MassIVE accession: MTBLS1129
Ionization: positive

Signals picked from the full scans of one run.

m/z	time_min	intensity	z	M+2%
479.958	0.35	1.6e4	-	-
137.070	0.35	1.5e4	-	-
399.147	0.35	1.4e4	1	-
367.141	0.35	1.2e4	-	-
374.098	0.35	1.1e4	-	-
385.002	0.35	1.0e4	-	-
290.145	0.35	1.0e4	-	-
350.931	0.35	1.0e4	-	-
353.053	0.35	8.1e3	-	-
304.162	0.35	7.4e3	-	-
497.934	0.35	6.2e3	-	-
189.134	0.35	6.1e3	-	-
452.922	0.35	4.9e3	-	-
291.133	0.36	4.3e4	-	-
259.114	0.36	2.0e4	-	-
298.995	0.36	1.3e4	-	-
124.999	0.36	1.2e4	-	-
414.003	0.36	1.1e4	-	-
430.010	0.36	1.1e4	-	-
442.010	0.36	8.6e3	-	-
373.030	0.36	8.1e3	-	-
301.187	0.36	5.5e3	-	-
386.960	0.36	5.3e3	-	-
320.977	0.36	5.0e3	-	-
357.057	0.36	5.0e3	-	-
204.997	0.36	4.9e3	-	-
489.117	0.36	5.6e4	1	-
126.022	0.36	3.3e4	-	-
84.044	0.36	2.2e4	-	-
511.100	0.36	2.1e4	1	-
283.020	0.36	1.3e4	-	-
159.077	0.36	1.1e4	-	-
235.021	0.36	1.0e4	-	-
102.054	0.36	8.7e3	-	-
335.076	0.36	8.4e3	-	-
340.021	0.36	5.9e3	-	-
219.047	0.37	6.5e4	1	-
255.065	0.37	5.5e3	-	-
80.972	0.37	5.2e3	-	-
214.091	0.37	2.6e4	-	-
264.121	0.37	2.4e4	-	-
114.065	0.37	1.8e4	-	-
129.065	0.37	1.1e4	-	-
178.143	0.37	6.8e3	-	-
262.103	0.37	5.1e3	-	-
90.053	0.38	6.5e4	1	-
449.081	0.38	6.5e4	1	8
203.150	0.38	6.0e4	-	-
543.139	0.38	5.1e4	1	9
287.246	0.38	4.3e4	-	-
527.164	0.38	4.2e4	1	-
146.117	0.38	3.5e4	-	-
332.097	0.38	2.0e4	-	-
274.093	0.38	1.9e4	-	-
487.033	0.38	1.3e4	-	-
261.104	0.38	1.0e4	-	-
332.989	0.38	7.7e3	-	-
503.007	0.38	7.2e3	-	-
430.969	0.38	6.2e3	-	-
138.054	0.38	6.0e3	-	-
414.975	0.38	5.4e3	-	-
298.055	0.38	3.2e4	-	-
228.978	0.38	1.3e4	-	-
427.311	0.38	1.3e4	-	-
308.093	0.38	1.0e4	-	-
689.213	0.38	9.7e3	1	-
329.194	0.38	7.3e3	-	-
563.023	0.38	6.1e3	-	-
352.064	0.38	5.5e3	-	-
348.072	0.39	3.7e4	1	6
247.044	0.39	3.1e4	-	-
102.090	0.39	2.3e4	-	-
705.190	0.39	1.2e4	1	-
851.272	0.39	7.9e3	-	-
343.213	0.39	7.4e3	-	-
867.249	0.39	7.0e3	-	-
244.082	0.39	6.4e3	-	-
345.214	0.39	6.1e3	-	-
517.266	0.40	3.9e4	1	-
112.050	0.40	3.4e4	-	-
231.169	0.40	2.2e4	-	-
136.061	0.40	2.0e4	-	-
362.017	0.40	2.0e4	-	-
228.081	0.40	1.8e4	-	-
324.059	0.40	1.8e4	1	-
346.041	0.40	1.6e4	-	-
263.018	0.40	1.1e4	-	-
371.115	0.40	1.0e4	-	-
152.056	0.40	9.8e3	-	-
170.075	0.40	9.6e3	-	-
187.109	0.40	9.2e3	-	-
176.037	0.40	9.0e3	-	-
188.127	0.40	8.7e3	-	-
247.202	0.40	7.0e3	-	-
327.068	0.40	7.0e3	-	-
330.059	0.40	6.6e3	-	-
186.111	0.40	6.1e3	-	-
238.039	0.40	5.7e3	-	-
360.224	0.40	5.4e3	-	-
272.173	0.40	5.1e3	-	-
